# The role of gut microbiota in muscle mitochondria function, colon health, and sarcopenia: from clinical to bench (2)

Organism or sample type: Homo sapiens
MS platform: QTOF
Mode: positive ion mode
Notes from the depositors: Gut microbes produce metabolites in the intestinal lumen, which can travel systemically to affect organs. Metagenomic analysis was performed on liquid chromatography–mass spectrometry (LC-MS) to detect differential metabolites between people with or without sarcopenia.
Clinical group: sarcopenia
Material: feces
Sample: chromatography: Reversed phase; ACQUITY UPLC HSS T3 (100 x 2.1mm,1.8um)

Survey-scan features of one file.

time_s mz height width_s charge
173 89.059 3.2e2 2 -
173 225.115 5.9e2 3 -
173 321.217 5.1e2 4 -
173 137.060 4.5e2 11 -
173 338.968 2.9e2 5 -
174 151.076 5.7e2 27 -
174 252.087 4.5e2 2 -
174 84.081 4.4e2 30 -
174 270.098 4.2e2 2 -
174 297.131 3.5e2 4 -
174 156.979 2.8e2 3 -
174 153.091 9.2e2 25 -
174 190.139 4.1e2 4 -
174 197.091 4.0e2 6 -
174 145.008 3.8e2 12 -
175 217.191 1.7e3 3 -
175 253.105 7.7e2 17 -
175 193.084 6.3e2 20 -
175 170.081 5.9e2 4 -
175 354.173 5.0e2 6 -
175 255.126 4.8e2 4 -
175 330.238 4.1e2 2 -
175 202.108 3.4e2 2 -
175 303.134 1.5e3 4 1
175 104.070 1.1e3 2 -
175 171.093 9.2e2 3 -
175 201.070 8.4e2 3 -
175 255.098 5.2e2 2 -
175 272.090 4.9e2 2 -
175 172.097 3.9e2 2 -
175 111.080 3.8e2 13 -
176 144.081 1.3e3 4 -
176 217.098 9.6e2 3 -
176 237.086 6.7e2 8 -
176 197.117 6.0e2 24 -
176 81.034 4.3e2 28 -
176 239.101 3.7e2 2 -
176 210.160 1.1e3 4 -
176 406.186 4.7e2 4 -
176 155.070 3.1e2 9 -
176 179.107 2.7e2 4 -
176 112.953 2.6e2 7 -
177 187.180 1.8e3 3 -
177 541.337 1.5e3 4 1
177 263.139 1.4e3 7 1
177 350.207 9.1e2 4 -
177 213.112 8.5e2 21 -
177 312.180 8.3e2 4 -
177 195.101 7.4e2 9 -
177 109.064 6.0e2 27 -
177 190.050 5.7e2 3 -
177 246.007 5.6e2 2 -
177 191.154 3.8e2 5 -
177 333.154 3.3e2 2 -
177 341.215 2.7e2 4 -
177 231.170 1.1e3 3 -
177 221.128 5.5e2 3 -
177 141.091 5.1e2 28 -
177 177.948 4.7e2 34 -
177 233.092 3.9e2 5 -
177 305.149 2.9e2 2 -
177 116.071 2.9e2 10 -
177 56.966 2.7e2 10 -
178 266.175 1.8e3 3 -
178 79.055 5.1e2 28 -
178 312.217 5.0e2 2 -
178 139.075 4.6e2 12 -
178 331.224 4.5e2 2 -
178 127.075 4.4e2 29 -
178 392.174 4.4e2 2 -
178 93.070 4.3e2 27 -
178 111.044 3.8e2 12 -
178 85.064 3.8e2 9 -
178 97.065 3.7e2 16 -
178 199.097 3.7e2 4 -
178 70.065 3.3e2 13 -
178 287.233 1.4e3 3 -
178 211.095 8.4e2 16 -
178 193.170 7.6e2 3 -
178 95.049 6.6e2 28 -
178 158.979 6.2e2 3 -
178 218.175 6.0e2 6 -
178 151.086 4.7e2 7 -
178 107.967 3.2e2 4 -
179 273.191 1.9e3 3 -
179 142.976 1.1e3 77 -
179 336.228 6.7e2 3 -
179 185.116 4.3e2 11 -
179 272.936 3.0e2 5 -
179 245.186 1.9e3 4 -
179 156.102 9.3e2 13 -
179 174.113 8.8e2 6 -
179 99.044 8.4e2 28 -
179 91.055 4.5e2 26 -
180 273.217 1.8e3 3 -
180 265.154 4.1e2 3 -
180 340.212 7.9e2 4 -
180 408.201 7.8e2 3 -
180 449.178 7.3e2 2 -
180 126.091 4.0e2 2 -
